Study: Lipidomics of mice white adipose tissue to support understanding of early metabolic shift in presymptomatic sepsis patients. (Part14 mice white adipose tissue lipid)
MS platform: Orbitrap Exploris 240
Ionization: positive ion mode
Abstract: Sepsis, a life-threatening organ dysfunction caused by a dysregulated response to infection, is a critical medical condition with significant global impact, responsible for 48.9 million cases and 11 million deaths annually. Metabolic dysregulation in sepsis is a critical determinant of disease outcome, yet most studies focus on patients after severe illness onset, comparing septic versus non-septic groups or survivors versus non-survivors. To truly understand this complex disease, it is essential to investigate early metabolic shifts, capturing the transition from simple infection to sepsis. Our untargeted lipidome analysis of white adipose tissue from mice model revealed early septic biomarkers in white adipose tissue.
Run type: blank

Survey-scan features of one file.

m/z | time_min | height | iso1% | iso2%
415.212 | 2.36 | 1.5e5 | - | -
460.271 | 2.36 | 7.9e4 | - | -
706.190 | 2.36 | 6.2e4 | - | -
654.333 | 2.37 | 1.6e5 | 43 | -
710.395 | 2.38 | 1.4e5 | 36 | -
682.363 | 2.38 | 6.4e4 | - | -
431.384 | 2.41 | 7.2e4 | - | -
459.416 | 2.41 | 7.1e4 | - | -
271.916 | 2.41 | 5.0e4 | - | -
228.196 | 2.43 | 7.9e4 | - | -
469.081 | 2.58 | 8.9e4 | - | -
429.089 | 2.58 | 6.5e4 | 45 | -
447.099 | 2.59 | 7.0e4 | - | -
520.363 | 2.61 | 1.0e5 | 32 | -
219.174 | 2.61 | 8.4e4 | - | -
576.426 | 2.62 | 6.3e4 | - | -
548.394 | 2.62 | 5.7e4 | - | -
780.190 | 2.65 | 5.7e4 | 74 | 72
688.160 | 2.90 | 7.2e4 | 66 | -
745.456 | 2.90 | 5.9e4 | - | -
613.165 | 2.91 | 1.8e5 | 39 | 25
649.124 | 2.91 | 1.6e5 | 46 | 39
535.837 | 2.91 | 5.3e4 | - | -
224.063 | 2.92 | 1.1e5 | - | -
225.060 | 2.92 | 9.2e4 | - | -
623.387 | 2.92 | 5.4e4 | - | -
633.151 | 2.92 | 5.2e4 | 54 | -
732.223 | 2.97 | 7.4e4 | 63 | -
551.346 | 3.07 | 7.6e4 | - | -
587.868 | 3.08 | 6.3e4 | 50 | -
595.372 | 3.09 | 5.9e4 | - | -
521.829 | 3.10 | 6.3e4 | - | -
289.940 | 3.11 | 5.3e4 | - | -
543.842 | 3.12 | 7.3e4 | - | -
1034.678 | 3.12 | 5.4e4 | - | -
487.447 | 3.13 | 5.4e4 | - | -
601.374 | 3.13 | 4.9e4 | - | -
443.268 | 3.14 | 9.8e4 | - | -
725.522 | 3.15 | 5.7e4 | - | -
617.385 | 3.15 | 5.6e4 | - | -
571.429 | 3.19 | 8.6e4 | - | -
529.414 | 3.19 | 4.9e4 | - | -
909.555 | 3.20 | 5.4e4 | - | -
865.529 | 3.21 | 5.2e4 | - | -
573.860 | 3.21 | 5.1e4 | - | -
615.455 | 3.22 | 9.3e4 | - | -
702.537 | 3.22 | 7.5e4 | - | -
584.438 | 3.22 | 6.1e4 | - | -
790.588 | 3.22 | 5.8e4 | - | -
953.581 | 3.22 | 5.3e4 | - | -
549.918 | 3.23 | 8.7e4 | - | -
540.411 | 3.23 | 5.5e4 | - | -
425.366 | 3.23 | 5.1e4 | - | -
301.141 | 3.23 | 5.0e4 | - | -
391.284 | 3.24 | 1.1e5 | - | -
464.374 | 3.24 | 9.6e4 | 50 | -
811.106 | 3.24 | 8.5e4 | - | -
439.382 | 3.24 | 6.1e4 | - | -
864.526 | 3.25 | 9.1e4 | - | -
549.403 | 3.25 | 7.6e4 | - | -
413.266 | 3.25 | 7.4e4 | - | -
996.605 | 3.25 | 7.0e4 | - | -
541.450 | 3.25 | 6.6e4 | - | -
527.403 | 3.26 | 6.9e4 | 62 | -
710.395 | 3.26 | 6.0e4 | - | -
780.211 | 3.28 | 1.3e5 | - | -
1020.698 | 3.28 | 5.1e4 | - | -
686.505 | 3.29 | 5.5e4 | - | -
585.443 | 3.30 | 5.2e4 | - | -
636.479 | 3.31 | 5.9e4 | - | -
686.201 | 3.31 | 5.4e4 | - | -
681.495 | 3.32 | 8.1e4 | - | -
780.231 | 3.32 | 6.0e4 | - | -
839.626 | 3.33 | 9.0e4 | - | -
781.584 | 3.33 | 8.8e4 | - | -
694.521 | 3.33 | 8.1e4 | - | -
869.148 | 3.33 | 7.4e4 | - | -
753.064 | 3.33 | 6.9e4 | - | -
665.500 | 3.33 | 6.5e4 | - | -
483.376 | 3.33 | 5.6e4 | - | -
898.671 | 3.33 | 5.1e4 | - | -
340.394 | 3.34 | 5.4e4 | - | -
682.848 | 3.34 | 5.0e4 | - | -
601.472 | 3.34 | 4.9e4 | - | -
566.176 | 3.36 | 1.0e5 | - | -
810.605 | 3.36 | 7.5e4 | - | -
704.010 | 3.36 | 5.6e4 | - | -
628.464 | 3.36 | 5.1e4 | - | -
559.074 | 3.37 | 1.5e5 | 57 | 48
281.051 | 3.37 | 1.5e5 | - | -
543.100 | 3.37 | 6.5e4 | - | -
225.043 | 3.39 | 1.3e5 | - | -
682.180 | 3.39 | 1.1e5 | - | -
300.061 | 3.39 | 1.1e5 | - | -
503.108 | 3.39 | 6.9e4 | - | -
301.058 | 3.39 | 6.2e4 | - | -
789.576 | 3.39 | 4.9e4 | - | -
898.170 | 3.40 | 8.3e4 | - | -
1006.719 | 3.40 | 6.6e4 | - | -
672.526 | 3.40 | 5.7e4 | - | -
598.112 | 3.41 | 7.7e4 | 52 | -
955.709 | 3.41 | 7.3e4 | - | -
695.022 | 3.41 | 6.4e4 | - | -
746.562 | 3.42 | 5.7e4 | - | -
478.178 | 3.43 | 9.9e4 | 34 | -
659.482 | 3.43 | 9.4e4 | 70 | -
774.560 | 3.43 | 5.3e4 | - | -
549.416 | 3.44 | 1.1e5 | - | -
604.456 | 3.44 | 7.5e4 | - | -
554.427 | 3.44 | 6.7e4 | - | -
624.138 | 3.45 | 8.5e4 | - | -
663.167 | 3.45 | 7.1e4 | - | -
287.269 | 3.45 | 6.4e4 | - | -
340.864 | 3.45 | 5.0e4 | - | -
985.232 | 3.46 | 1.2e5 | - | -
574.433 | 3.46 | 8.2e4 | - | -
782.085 | 3.46 | 8.2e4 | - | -
595.873 | 3.46 | 5.4e4 | - | -
676.301 | 3.46 | 5.4e4 | - | -
312.363 | 3.47 | 7.4e4 | - | -
719.345 | 3.47 | 5.3e4 | - | -
674.288 | 3.48 | 1.5e5 | 34 | -
747.377 | 3.48 | 1.1e5 | 41 | -
854.205 | 3.50 | 8.3e4 | 74 | 73
752.563 | 3.50 | 8.2e4 | - | -
723.541 | 3.51 | 8.1e4 | 86 | -
1072.796 | 3.51 | 5.1e4 | - | -
592.421 | 3.53 | 6.4e4 | - | -
643.485 | 3.54 | 1.1e5 | - | -
927.190 | 3.54 | 8.5e4 | - | -
868.646 | 3.55 | 7.5e4 | - | -
956.211 | 3.55 | 6.7e4 | - | -
566.177 | 3.56 | 1.1e5 | 48 | -
1101.316 | 3.56 | 6.0e4 | - | -
705.518 | 3.56 | 5.2e4 | - | -
985.733 | 3.56 | 5.0e4 | - | -
720.540 | 3.57 | 1.1e5 | - | -
505.390 | 3.58 | 5.6e4 | - | -
687.508 | 3.58 | 5.0e4 | - | -
623.804 | 3.59 | 7.0e4 | - | -
534.283 | 3.59 | 5.2e4 | - | -
312.326 | 3.64 | 1.1e5 | - | -
662.833 | 3.64 | 9.9e4 | - | -
984.730 | 3.64 | 7.1e4 | - | -
624.472 | 3.64 | 5.0e4 | - | -
391.342 | 3.64 | 5.0e4 | - | -
764.179 | 3.67 | 8.8e4 | 65 | -
566.176 | 3.69 | 7.0e4 | - | -
533.280 | 3.70 | 1.2e5 | - | -
681.846 | 3.70 | 1.1e5 | - | -
703.507 | 3.70 | 6.2e4 | - | -
995.233 | 3.71 | 1.0e5 | - | -
549.149 | 3.71 | 8.1e4 | - | -
926.688 | 3.71 | 7.8e4 | - | -
986.235 | 3.71 | 6.6e4 | - | -
1130.332 | 3.71 | 6.0e4 | - | -
1034.677 | 3.71 | 5.4e4 | - | -
762.179 | 3.73 | 1.8e5 | 57 | -
840.127 | 3.73 | 1.0e5 | - | -
682.515 | 3.73 | 9.6e4 | - | -
593.443 | 3.73 | 8.6e4 | - | -
897.667 | 3.73 | 8.1e4 | 83 | -
1043.274 | 3.73 | 7.0e4 | - | -
643.820 | 3.73 | 6.3e4 | - | -
406.120 | 3.73 | 5.5e4 | - | -
758.275 | 3.74 | 1.8e5 | - | -
667.177 | 3.74 | 1.7e5 | 63 | 47
759.569 | 3.74 | 1.7e5 | - | -
759.278 | 3.74 | 1.7e5 | 57 | -
723.143 | 3.74 | 1.6e5 | 71 | 52
662.498 | 3.74 | 1.3e5 | - | -
739.887 | 3.74 | 1.2e5 | 118 | -
686.183 | 3.74 | 1.1e5 | - | -
687.184 | 3.74 | 9.7e4 | - | -
701.193 | 3.74 | 9.5e4 | 170 | -
721.209 | 3.74 | 9.0e4 | - | -
729.225 | 3.74 | 9.0e4 | - | -
637.468 | 3.74 | 8.5e4 | 68 | -
747.260 | 3.74 | 8.5e4 | - | -
615.957 | 3.74 | 7.2e4 | - | -
604.790 | 3.74 | 6.7e4 | 55 | -
315.093 | 3.74 | 6.6e4 | - | -
1007.724 | 3.74 | 5.8e4 | - | -
713.289 | 3.74 | 5.8e4 | - | -
464.431 | 3.74 | 5.8e4 | - | -
453.398 | 3.74 | 5.5e4 | - | -
497.424 | 3.74 | 5.5e4 | - | -
429.089 | 3.74 | 5.1e4 | - | -
759.903 | 3.75 | 1.1e5 | - | -
681.997 | 3.75 | 6.5e4 | - | -
1013.751 | 3.75 | 6.2e4 | - | -
1129.834 | 3.75 | 6.0e4 | - | -
674.288 | 3.75 | 5.8e4 | - | -
707.169 | 3.75 | 5.7e4 | - | -
734.527 | 3.75 | 5.2e4 | - | -
927.690 | 3.75 | 5.0e4 | - | -
643.151 | 3.76 | 8.0e4 | - | -
510.400 | 3.76 | 6.9e4 | - | -
1100.814 | 3.76 | 6.0e4 | - | -
518.369 | 3.76 | 5.6e4 | - | -
721.543 | 3.76 | 5.2e4 | - | -
341.353 | 3.77 | 1.0e5 | - | -
806.242 | 3.77 | 7.5e4 | 77 | -
571.931 | 3.82 | 5.4e4 | - | -
593.944 | 3.83 | 5.7e4 | - | -
1014.253 | 3.90 | 7.2e4 | - | -
1042.772 | 3.90 | 5.4e4 | - | -
1159.354 | 3.92 | 5.1e4 | - | -
720.874 | 3.95 | 1.2e5 | - | -
869.147 | 3.96 | 5.6e4 | - | -
792.569 | 3.98 | 5.0e4 | - | -
419.316 | 3.99 | 1.1e5 | - | -
492.405 | 3.99 | 9.4e4 | - | -
1071.793 | 3.99 | 6.3e4 | - | -
744.224 | 3.99 | 5.2e4 | - | -
441.297 | 4.00 | 6.5e4 | - | -
1188.377 | 4.05 | 6.0e4 | - | -
398.399 | 4.06 | 5.3e4 | - | -
582.208 | 4.06 | 5.1e4 | - | -
854.230 | 4.08 | 8.0e4 | 70 | -
508.189 | 4.08 | 5.8e4 | - | -
617.466 | 4.10 | 6.6e4 | - | -
549.150 | 4.12 | 2.0e5 | 52 | 35
568.175 | 4.12 | 9.3e4 | - | -
519.139 | 4.14 | 2.0e5 | 50 | 30
797.929 | 4.14 | 1.0e5 | - | -
740.890 | 4.15 | 6.2e4 | - | -
682.514 | 4.15 | 5.8e4 | - | -
567.177 | 4.21 | 1.3e5 | - | -
778.584 | 4.21 | 1.2e5 | 114 | -
1159.357 | 4.21 | 5.6e4 | - | -
854.246 | 4.21 | 5.5e4 | - | -
779.586 | 4.23 | 5.7e4 | - | -
798.598 | 4.25 | 1.1e5 | - | -
579.362 | 4.25 | 5.6e4 | - | -
817.276 | 4.27 | 1.1e5 | - | -
674.129 | 4.32 | 5.1e4 | - | -
920.558 | 4.33 | 5.2e4 | - | -
654.211 | 4.34 | 6.7e4 | - | -
798.932 | 4.34 | 6.4e4 | - | -
798.263 | 4.36 | 1.7e5 | - | -
817.609 | 4.38 | 1.3e5 | - | -
617.717 | 4.38 | 6.8e4 | - | -
672.130 | 4.39 | 1.2e5 | 55 | -
635.091 | 4.39 | 5.2e4 | - | -
633.093 | 4.40 | 7.7e4 | - | -
356.071 | 4.40 | 5.5e4 | - | -
782.084 | 4.41 | 4.9e4 | - | -
549.150 | 4.42 | 2.0e5 | 54 | 32
301.059 | 4.42 | 5.4e4 | - | -
836.625 | 4.43 | 1.0e5 | - | -
552.197 | 4.44 | 1.7e5 | 50 | 18
730.244 | 4.45 | 4.9e4 | - | -
817.945 | 4.46 | 1.3e5 | - | -
748.542 | 4.46 | 7.3e4 | - | -
868.645 | 4.47 | 5.2e4 | - | -
895.297 | 4.47 | 5.1e4 | - | -
1159.356 | 4.48 | 6.9e4 | - | -
857.614 | 4.50 | 7.2e4 | 73 | -
843.602 | 4.51 | 8.1e4 | 51 | -
837.292 | 4.52 | 9.5e4 | - | -
837.627 | 4.53 | 5.8e4 | - | -
529.332 | 4.57 | 5.6e4 | - | -
856.640 | 4.58 | 1.1e5 | - | -
836.200 | 4.63 | 1.0e5 | 61 | 71
447.346 | 4.72 | 7.6e4 | - | -
632.227 | 4.72 | 6.9e4 | - | -
836.958 | 4.73 | 1.3e5 | - | -
672.526 | 4.73 | 5.3e4 | - | -
855.971 | 4.74 | 1.1e5 | 115 | -
741.195 | 4.74 | 1.0e5 | - | -
869.147 | 4.74 | 5.3e4 | - | -
832.295 | 4.75 | 1.7e5 | - | -
833.296 | 4.75 | 1.4e5 | 57 | 28
661.497 | 4.75 | 1.0e5 | - | -
875.318 | 4.75 | 9.6e4 | - | -
731.534 | 4.75 | 8.2e4 | - | -
797.161 | 4.76 | 1.0e5 | 67 | 68
964.709 | 4.76 | 7.1e4 | - | -
856.974 | 4.76 | 6.9e4 | - | -
549.918 | 4.76 | 5.7e4 | - | -
477.302 | 4.76 | 5.5e4 | - | -
720.539 | 4.76 | 5.3e4 | - | -
740.555 | 4.76 | 5.0e4 | - | -
646.738 | 4.77 | 7.6e4 | - | -
661.248 | 4.77 | 7.4e4 | 58 | -
743.195 | 4.77 | 6.3e4 | - | -
716.520 | 4.77 | 5.7e4 | - | -
875.987 | 4.78 | 1.1e5 | - | -
579.863 | 4.78 | 5.2e4 | - | -
366.866 | 4.79 | 5.8e4 | - | -
632.478 | 4.79 | 5.4e4 | - | -
640.195 | 4.80 | 1.3e5 | 62 | 41
876.321 | 4.83 | 5.7e4 | - | -
609.882 | 4.85 | 5.0e4 | - | -
646.989 | 4.87 | 5.7e4 | - | -
675.759 | 4.89 | 7.3e4 | - | -
582.371 | 4.95 | 6.3e4 | - | -
537.313 | 4.96 | 7.7e4 | 47 | -
694.520 | 4.96 | 5.6e4 | - | -
595.372 | 4.97 | 6.2e4 | - | -
895.669 | 5.00 | 6.0e4 | - | -
688.181 | 5.02 | 5.0e4 | - | -
675.508 | 5.04 | 5.5e4 | - | -
840.127 | 5.04 | 5.0e4 | - | -
875.653 | 5.06 | 9.7e4 | - | -
894.666 | 5.07 | 8.1e4 | - | -
726.529 | 5.09 | 5.9e4 | - | -
895.000 | 5.10 | 1.1e5 | - | -
895.340 | 5.12 | 7.3e4 | - | -
818.241 | 5.13 | 5.9e4 | - | -
914.347 | 5.17 | 9.7e4 | - | -
690.269 | 5.17 | 8.2e4 | 70 | -
690.019 | 5.17 | 6.0e4 | - | -
579.362 | 5.20 | 5.2e4 | - | -
914.013 | 5.21 | 7.1e4 | - | -
736.541 | 5.25 | 5.6e4 | - | -
818.594 | 5.25 | 5.3e4 | - | -
676.009 | 5.27 | 7.0e4 | - | -
934.359 | 5.27 | 5.9e4 | - | -
915.016 | 5.29 | 6.9e4 | - | -
719.028 | 5.29 | 5.3e4 | - | -
753.215 | 5.30 | 5.3e4 | - | -
462.147 | 5.31 | 2.2e5 | 33 | -
914.682 | 5.32 | 1.1e5 | - | -
601.374 | 5.33 | 5.3e4 | - | -
850.620 | 5.33 | 5.0e4 | - | -
690.523 | 5.37 | 7.8e4 | - | -
499.816 | 5.37 | 5.4e4 | - | -
720.875 | 5.38 | 6.2e4 | - | -
668.226 | 5.39 | 7.1e4 | - | -
624.169 | 5.40 | 7.7e4 | 59 | -
477.302 | 5.40 | 5.3e4 | 63 | -
934.029 | 5.41 | 1.1e5 | - | -
623.168 | 5.41 | 9.7e4 | - | -
728.866 | 5.41 | 7.5e4 | - | -
810.603 | 5.43 | 6.2e4 | - | -
593.442 | 5.43 | 5.0e4 | - | -
729.033 | 5.47 | 5.2e4 | - | -
746.044 | 5.52 | 5.8e4 | - | -
933.694 | 5.53 | 1.1e5 | - | -
755.718 | 5.53 | 5.6e4 | - | -
704.779 | 5.54 | 1.1e5 | - | -
738.540 | 5.54 | 6.1e4 | - | -
665.500 | 5.54 | 5.6e4 | - | -
753.062 | 5.55 | 5.2e4 | - | -
614.410 | 5.57 | 6.8e4 | - | -
508.188 | 5.59 | 5.2e4 | - | -
724.037 | 5.60 | 6.0e4 | - | -
933.360 | 5.61 | 6.4e4 | - | -
748.046 | 5.61 | 5.1e4 | - | -
953.376 | 5.62 | 9.1e4 | - | -
705.030 | 5.62 | 7.6e4 | - | -
748.213 | 5.62 | 5.6e4 | - | -
803.588 | 5.64 | 5.9e4 | - | -
425.364 | 5.64 | 5.8e4 | - | -
755.384 | 5.64 | 5.3e4 | 62 | -
637.469 | 5.65 | 5.0e4 | - | -
755.551 | 5.66 | 6.6e4 | - | -
765.392 | 5.66 | 6.3e4 | - | -
789.575 | 5.66 | 5.9e4 | - | -
953.709 | 5.66 | 5.5e4 | - | -
748.380 | 5.68 | 7.3e4 | - | -
740.708 | 5.69 | 5.6e4 | 118 | -
719.540 | 5.70 | 9.9e4 | - | -
715.215 | 5.70 | 9.7e4 | - | -
719.290 | 5.70 | 8.3e4 | - | -
746.149 | 5.70 | 8.0e4 | - | -
747.150 | 5.70 | 6.8e4 | - | -
765.224 | 5.70 | 5.6e4 | - | -
719.037 | 5.70 | 5.4e4 | - | -
772.729 | 5.71 | 6.8e4 | - | -
687.506 | 5.71 | 6.0e4 | - | -
772.563 | 5.71 | 5.7e4 | - | -
740.876 | 5.72 | 7.5e4 | - | -
731.202 | 5.72 | 5.2e4 | - | -
714.215 | 5.73 | 1.7e5 | - | -
953.042 | 5.73 | 9.5e4 | - | -
742.245 | 5.73 | 6.8e4 | 67 | -
716.213 | 5.73 | 6.8e4 | - | -
853.622 | 5.73 | 5.0e4 | - | -
765.560 | 5.74 | 6.6e4 | - | -
782.235 | 5.75 | 5.2e4 | - | -
719.791 | 5.75 | 5.1e4 | - | -
952.706 | 5.76 | 6.3e4 | - | -
827.005 | 5.76 | 5.0e4 | - | -
692.178 | 5.77 | 5.7e4 | - | -
757.886 | 5.80 | 8.2e4 | - | -
774.898 | 5.81 | 6.6e4 | - | -
289.940 | 5.84 | 5.4e4 | - | -
734.302 | 5.84 | 5.1e4 | - | -
733.548 | 5.85 | 7.6e4 | 107 | -
626.216 | 5.87 | 1.4e5 | 51 | -
750.883 | 5.87 | 5.5e4 | - | -
733.801 | 5.88 | 9.7e4 | - | -
972.724 | 5.89 | 7.5e4 | - | -
774.731 | 5.89 | 5.2e4 | - | -
733.871 | 5.91 | 6.2e4 | - | -
789.575 | 5.91 | 5.6e4 | - | -
440.410 | 5.92 | 7.1e4 | - | -
